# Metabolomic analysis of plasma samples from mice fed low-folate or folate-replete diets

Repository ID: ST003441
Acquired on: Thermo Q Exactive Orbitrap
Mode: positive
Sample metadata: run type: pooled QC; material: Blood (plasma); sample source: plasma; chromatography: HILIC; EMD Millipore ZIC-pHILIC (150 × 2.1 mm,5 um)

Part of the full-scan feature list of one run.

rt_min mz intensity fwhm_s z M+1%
6.63 158.081 1.6e5 29 - -
6.63 192.888 1.6e5 60 - -
6.63 206.140 1.2e5 38 - -
6.63 185.092 1.1e5 14 - -
6.65 212.106 7.7e5 62 - -
6.65 212.104 5.9e5 81 - -
6.65 497.133 4.5e5 21 1 34
6.65 276.196 4.4e5 101 - -
6.65 423.182 3.5e5 37 - -
6.65 199.064 2.5e5 14 - -
6.65 129.066 2.1e5 40 - -
6.65 142.098 1.5e5 80 - -
6.65 174.113 1.0e5 14 - -
6.65 84.396 1.0e5 6 - -
6.67 196.072 6.5e5 14 - -
6.67 121.966 6.1e5 109 - -
6.67 130.061 3.8e5 12 - -
6.67 878.103 2.1e5 14 - -
6.67 154.044 1.4e5 47 - -
6.67 214.144 1.4e5 20 - -
6.67 232.174 1.3e5 18 - -
6.69 266.075 7.7e5 15 - -
6.69 455.180 7.3e5 13 1 28
6.69 172.060 5.2e5 13 - -
6.69 144.066 3.4e5 19 - -
6.69 147.984 2.2e5 120 - -
6.69 222.097 1.7e5 21 - -
6.69 149.060 1.4e5 34 - -
6.69 477.162 1.1e5 8 - -
6.69 735.572 1.0e5 13 - -
6.71 121.040 7.7e5 5 - -
6.71 186.124 3.7e5 145 - -
6.71 126.055 2.8e5 18 - -
6.71 164.067 1.3e5 37 - -
6.71 245.161 1.1e5 14 - -
6.73 186.076 3.0e5 17 - -
6.73 519.116 2.7e5 24 - -
6.73 171.076 2.3e5 20 - -
6.73 842.401 1.4e5 14 3 131
6.73 318.191 1.3e5 19 - -
6.73 147.076 1.1e5 11 - -
6.73 212.116 9.9e4 13 - -
6.75 150.113 9.6e5 13 - -
6.75 211.069 6.2e5 14 - -
6.75 244.079 5.1e5 27 - -
6.75 204.087 4.6e5 19 - -
6.75 140.118 2.7e5 91 - -
6.75 190.050 1.4e5 38 - -
6.75 342.118 1.1e5 8 - -
6.75 170.118 1.0e5 8 - -
6.77 229.155 3.4e5 22 - -
6.77 326.844 3.2e5 41 - -
6.77 182.067 1.8e5 12 - -
6.77 194.886 1.5e5 54 - -
6.77 747.270 1.2e5 20 - -
6.77 145.061 1.1e5 30 - -
6.79 166.107 1.5e5 9 - -
6.79 136.043 1.4e5 12 - -
6.79 84.396 1.1e5 19 - -
6.79 208.191 1.1e5 21 - -
6.79 353.160 1.1e5 7 - -
6.81 119.016 8.6e5 11 - -
6.81 290.035 2.0e5 11 - -
6.81 315.166 1.9e5 18 - -
6.81 369.008 1.8e5 12 - -
6.81 351.113 1.7e5 11 - -
6.81 190.107 1.6e5 38 - -
6.81 184.108 1.4e5 41 - -
6.81 828.644 1.4e5 17 - -
6.81 217.107 1.2e5 61 - -
6.81 126.091 1.2e5 11 - -
6.81 162.113 1.1e5 27 - -
6.81 190.098 1.1e5 21 - -
6.81 188.092 1.1e5 11 - -
6.81 219.195 1.0e5 7 - -
6.81 246.095 9.9e4 14 - -
6.83 126.103 8.8e5 178 - -
6.83 239.139 8.3e5 108 - -
6.83 194.085 8.0e5 109 - -
6.83 286.076 7.3e5 13 - -
6.83 291.031 6.4e5 13 - -
6.83 354.156 5.3e5 8 - -
6.83 113.107 4.7e5 15 - -
6.83 139.008 4.2e5 7 - -
6.83 198.087 4.0e5 16 - -
6.83 134.081 3.4e5 13 - -
6.83 359.112 2.8e5 8 - -
6.83 100.112 2.4e5 20 - -
6.83 224.113 1.9e5 13 - -
6.83 285.079 1.8e5 12 - -
6.83 148.060 1.6e5 14 - -
6.83 228.072 1.5e5 15 - -
6.83 157.097 1.4e5 33 - -
6.83 134.060 1.2e5 11 - -
6.83 154.086 1.1e5 35 - -
6.83 156.138 1.1e5 14 - -
6.83 170.081 1.1e5 11 - -
6.83 307.005 9.9e4 11 - -
6.85 212.015 3.5e5 16 - -
6.85 405.199 2.5e5 22 - -
6.85 310.130 1.8e5 8 - -
6.85 227.064 1.8e5 14 - -
6.85 319.136 1.6e5 15 - -
6.85 180.077 1.6e5 14 - -
6.85 231.134 1.3e5 24 - -
6.85 94.052 1.1e5 7 - -
6.87 870.703 6.8e5 38 - -
6.87 241.998 4.9e5 12 - -
6.87 236.073 3.6e5 47 - -
6.87 172.116 3.6e5 94 - -
6.87 367.150 3.2e5 15 - -
6.87 228.134 2.1e5 16 - -
6.87 261.121 1.9e5 22 - -
6.87 161.092 1.4e5 18 - -
6.87 339.015 1.1e5 6 - -
6.87 152.082 1.1e5 19 - -
6.87 173.137 9.9e4 27 - -
6.87 843.068 9.6e4 11 - -
6.89 212.087 8.3e5 68 - -
6.89 201.087 6.5e5 15 - -
6.89 114.055 6.3e5 15 - -
6.89 870.847 6.2e5 18 - -
6.89 870.989 5.4e5 25 - -
6.89 754.217 3.7e5 14 1 46
6.89 257.149 2.8e5 93 - -
6.89 330.931 2.7e5 13 - -
6.89 93.045 2.4e5 13 - -
6.89 332.929 2.4e5 12 - -
6.89 243.997 2.3e5 9 - -
6.89 212.897 2.2e5 51 - -
6.89 871.418 2.0e5 16 - -
6.89 286.153 1.8e5 9 - -
6.89 193.095 1.8e5 46 - -
6.89 212.075 1.3e5 27 - -
6.89 205.118 1.2e5 8 - -
6.89 212.061 1.2e5 25 - -
6.91 139.045 8.5e5 11 - -
6.91 188.128 5.6e5 14 - -
6.91 302.121 4.8e5 15 - -
6.91 194.118 4.3e5 75 - -
6.91 159.076 4.2e5 14 - -
6.91 240.095 4.0e5 12 - -
6.91 871.133 3.6e5 38 - -
6.91 614.180 3.4e5 48 1 45
6.91 123.964 3.4e5 106 - -
6.91 217.068 2.5e5 13 - -
6.91 877.769 1.7e5 13 - -
6.91 227.038 1.1e5 6 - -
6.93 245.077 3.1e5 13 - -
6.93 834.316 2.3e5 11 - -
6.93 769.408 1.7e5 24 - -
6.93 203.053 1.1e5 12 - -
6.93 132.066 1.1e5 11 - -
6.94 105.954 3.5e5 127 - -
6.94 290.269 2.2e5 76 - -
6.94 208.118 1.7e5 15 - -
6.94 283.032 1.5e5 17 - -
6.94 203.103 1.4e5 31 - -
6.94 396.916 1.2e5 27 - -
6.94 391.960 1.1e5 19 - -
6.94 289.041 1.0e5 9 - -
6.96 74.024 3.8e5 13 - -
6.96 218.114 3.8e5 14 - -
6.96 209.056 2.7e5 12 - -
6.96 182.102 2.0e5 13 - -
6.96 827.263 9.7e4 13 - -
6.98 188.103 3.0e5 14 - -
6.98 870.272 1.6e5 13 - -
6.98 478.146 1.6e5 12 - -
6.98 168.066 1.1e5 47 - -
6.98 185.092 1.0e5 12 - -
7.00 111.055 3.9e5 19 - -
7.00 128.954 2.1e5 14 - -
7.00 295.186 1.5e5 15 - -
7.00 142.159 1.4e5 27 - -
7.00 244.118 1.2e5 17 - -
7.00 192.123 1.1e5 8 - -
7.00 219.195 1.1e5 18 - -
7.02 217.155 7.3e5 17 - -
7.02 212.178 3.5e5 48 - -
7.02 729.368 2.4e5 31 - -
7.02 232.118 1.4e5 20 - -
7.02 226.180 1.0e5 15 - -
7.04 160.097 5.8e5 17 - -
7.04 870.560 5.3e5 26 - -
7.04 109.101 2.5e5 83 - -
7.04 768.656 2.0e5 31 - -
7.06 166.072 7.3e5 14 - -
7.06 871.276 3.3e5 8 - -
7.06 101.060 1.7e5 58 - -
7.08 768.907 2.9e5 12 - -
7.08 341.174 1.9e5 14 - -
7.08 763.868 1.6e5 15 - -
7.08 911.687 1.5e5 12 - -
7.08 745.254 1.3e5 6 - -
7.08 172.153 1.2e5 19 - -
7.08 120.066 1.1e5 20 - -
7.10 129.102 8.7e5 13 - -
7.10 84.081 6.0e5 13 - -
7.10 870.416 4.4e5 18 1 31
7.10 262.148 3.2e5 17 - -
7.10 422.184 1.5e5 15 - -
7.10 215.035 1.3e5 34 - -
7.12 879.430 2.3e5 6 - -
7.12 524.216 1.5e5 17 - -
7.14 257.074 5.9e5 13 - -
7.14 262.091 5.3e5 14 - -
7.14 118.120 4.1e5 13 - -
7.14 878.766 2.9e5 28 - -
7.14 301.150 2.7e5 19 - -
7.14 927.908 2.5e5 12 - -
7.14 729.869 1.6e5 32 - -
7.14 232.014 1.5e5 17 - -
7.14 352.171 1.3e5 9 - -
7.16 835.603 5.3e5 81 - -
7.16 283.126 3.4e5 17 - -
7.16 84.285 2.9e5 28 - -
7.16 356.218 2.2e5 17 - -
7.16 273.048 2.1e5 14 - -
7.16 207.019 2.0e5 14 - -
7.16 72.083 1.8e5 11 - -
7.16 826.831 1.7e5 11 - -
7.16 196.064 1.5e5 14 - -
7.16 72.097 1.5e5 11 - -
7.16 731.259 1.4e5 9 - -
7.16 76.088 1.3e5 9 - -
7.16 198.112 1.1e5 24 - -
7.16 732.552 1.1e5 14 - -
7.16 380.173 1.1e5 20 - -
7.16 351.143 1.1e5 18 - -
7.16 380.227 1.1e5 12 - -
7.18 911.184 3.9e5 12 - -
7.18 96.081 3.3e5 13 - -
7.18 273.041 2.9e5 12 - -
7.18 176.128 2.2e5 19 - -
7.18 298.161 2.0e5 13 - -
7.18 876.996 2.0e5 7 - -
7.18 223.033 1.5e5 7 - -
7.18 739.268 1.5e5 17 - -
7.18 416.028 1.5e5 9 - -
7.18 396.168 1.3e5 21 - -
7.18 228.123 1.2e5 18 - -
7.18 84.508 1.1e5 29 - -
7.20 159.113 4.1e5 14 - -
7.20 146.165 2.0e5 32 - -
7.20 87.399 1.9e5 29 - -
7.20 317.111 1.6e5 13 - -
7.20 80.049 1.5e5 19 - -
7.20 170.083 1.4e5 9 - -
7.20 421.200 1.4e5 18 - -
7.20 245.149 1.3e5 13 - -
7.22 873.707 4.4e5 22 - -
7.22 374.213 4.3e5 12 - -
7.22 500.296 4.2e5 15 1 33
7.22 763.993 3.8e5 27 - -
7.22 836.608 2.9e5 25 - -
7.22 304.175 2.3e5 18 - -
7.22 657.202 2.2e5 57 - -
7.22 175.023 1.9e5 9 - -
7.22 373.138 1.9e5 15 - -
7.22 109.076 1.9e5 30 - -
7.22 396.195 1.5e5 12 - -
7.22 804.550 1.5e5 43 - -
7.22 203.223 1.3e5 32 - -
7.22 890.432 1.2e5 8 - -
7.22 249.127 1.1e5 7 - -
7.22 275.039 1.1e5 8 - -
7.22 73.078 1.1e5 9 - -
7.22 99.205 1.1e5 20 - -
7.22 790.619 1.0e5 15 - -
7.24 927.128 1.1e6 19 3 110
7.24 873.278 1.0e6 27 - -
7.24 162.050 6.5e5 15 - -
7.24 910.934 5.9e5 20 - -
7.24 118.052 4.3e5 7 - -
7.24 123.097 3.5e5 12 - -
7.24 221.034 3.3e5 11 - -
7.24 212.013 3.0e5 34 - -
7.24 769.157 2.6e5 37 - -
7.24 758.741 2.5e5 15 - -
7.24 585.795 1.8e5 9 - -
7.24 876.773 1.8e5 12 - -
7.24 171.138 9.7e4 6 - -
7.26 764.118 5.5e5 6 - -
7.26 872.706 3.2e5 18 - -
7.26 873.850 2.9e5 12 - -
7.26 775.103 1.7e5 18 - -
7.26 99.221 1.6e5 18 - -
7.26 896.144 1.3e5 14 - -
7.26 247.129 1.3e5 6 - -
7.26 878.594 1.1e5 12 - -
7.28 927.573 9.9e5 12 - -
7.28 227.139 8.0e5 14 1 18
7.28 926.906 5.0e5 7 - -
7.28 910.683 4.8e5 19 - -
7.28 781.628 4.8e5 19 - -
7.28 835.017 4.1e5 14 - -
7.28 890.717 1.9e5 11 - -
7.28 876.661 1.9e5 18 - -
7.28 197.053 1.4e5 8 - -
7.28 99.238 1.3e5 11 - -
7.28 165.088 1.3e5 6 - -
7.28 207.063 1.2e5 5 - -
7.28 277.089 9.9e4 9 - -
7.30 834.817 7.4e5 9 - -
7.30 910.432 3.5e5 13 - -
7.30 187.108 3.4e5 27 - -
7.30 212.175 2.8e5 24 - -
7.30 171.090 2.5e5 18 - -
7.30 190.107 1.2e5 25 - -
7.30 405.199 9.9e4 9 - -
7.32 322.054 4.7e5 14 - -
7.32 222.109 1.8e5 17 - -
7.32 81.045 1.3e5 19 - -
7.32 164.067 1.3e5 9 - -
7.32 99.254 1.2e5 19 - -
7.34 781.378 5.2e5 12 - -
7.34 175.071 2.4e5 9 - -
7.34 158.045 1.9e5 8 - -
7.34 835.218 1.5e5 11 - -
7.34 981.592 1.2e5 12 - -
7.34 129.066 1.1e5 8 - -
7.36 873.565 8.0e5 15 - -
7.36 892.574 7.4e5 20 - -
7.36 927.017 6.9e5 21 3 165
7.36 127.050 4.6e5 12 - -
7.36 879.429 1.9e5 8 - -
7.36 99.222 1.6e5 31 - -
7.36 758.832 1.4e5 9 - -
7.36 99.206 1.3e5 13 - -
7.36 99.238 1.2e5 5 - -
7.38 89.060 1.1e6 758 - -
7.38 834.614 6.3e5 8 - -
7.38 927.796 5.0e5 7 - -
7.38 927.685 4.7e5 11 - -
7.38 877.108 1.9e5 20 - -
7.38 928.018 1.9e5 12 - -
7.38 163.133 1.6e5 30 - -
7.38 876.549 1.6e5 17 3 143
7.38 212.897 1.1e5 13 - -
7.40 834.716 7.7e5 31 - -
7.40 834.416 5.6e5 20 2 116
7.40 764.244 5.1e5 7 - -
7.40 197.129 3.8e5 50 - -
7.40 155.010 3.3e5 12 - -
7.40 876.773 3.3e5 8 - -
7.40 120.102 2.8e5 12 - -
7.40 876.996 1.8e5 9 - -
7.40 98.984 1.2e5 9 - -
7.40 131.107 1.1e5 51 - -
7.42 116.064 6.2e5 7 - -
7.42 764.369 3.9e5 8 - -
7.42 696.784 1.7e5 14 - -
7.42 173.165 1.4e5 11 - -
7.44 872.848 8.8e5 5 - -
7.44 221.017 5.1e5 12 - -
7.44 781.503 4.9e5 27 - -
7.44 764.118 4.5e5 14 - -
7.44 121.087 4.3e5 12 - -
7.44 835.117 4.2e5 14 - -
7.44 781.753 3.5e5 47 - -
7.44 498.281 2.8e5 14 - -
7.44 87.399 1.1e5 11 - -
7.44 877.330 1.0e5 8 - -
7.46 138.053 5.5e5 12 - -
7.46 157.097 5.3e5 12 - -
7.46 878.928 3.8e5 25 3 87
7.46 194.048 2.9e5 12 - -
7.46 368.166 2.9e5 7 - -
7.46 782.004 2.2e5 25 - -
7.46 231.134 2.1e5 20 - -
7.46 371.122 1.8e5 11 - -
7.46 166.048 1.7e5 9 - -
7.46 416.027 1.5e5 9 - -
7.46 307.951 1.4e5 12 - -
7.46 107.632 1.0e5 8 - -
7.48 160.034 8.7e5 12 - -
7.48 737.253 4.8e5 12 1 32
7.48 873.229 2.8e5 8 - -
7.48 729.243 2.5e5 9 - -
7.48 225.033 2.3e5 9 - -
7.48 278.123 2.2e5 19 - -
7.48 309.949 2.0e5 8 - -
7.48 374.180 1.7e5 6 - -
7.48 205.003 1.5e5 11 - -
7.48 107.619 1.3e5 15 - -
7.48 107.595 1.1e5 7 - -
7.48 107.644 1.0e5 11 - -
7.50 122.080 4.5e5 9 - -
7.50 116.085 2.9e5 14 - -
7.50 966.806 2.7e5 9 - -
7.50 74.072 1.4e5 11 - -
7.50 107.607 1.2e5 8 - -
7.52 219.019 8.4e5 14 - -
7.52 116.065 7.9e5 9 - -
7.52 893.719 7.6e5 17 - -
7.52 241.154 5.0e5 18 - -
7.52 116.077 5.0e5 11 - -
7.52 333.172 3.4e5 18 - -
7.52 879.098 2.8e5 9 - -
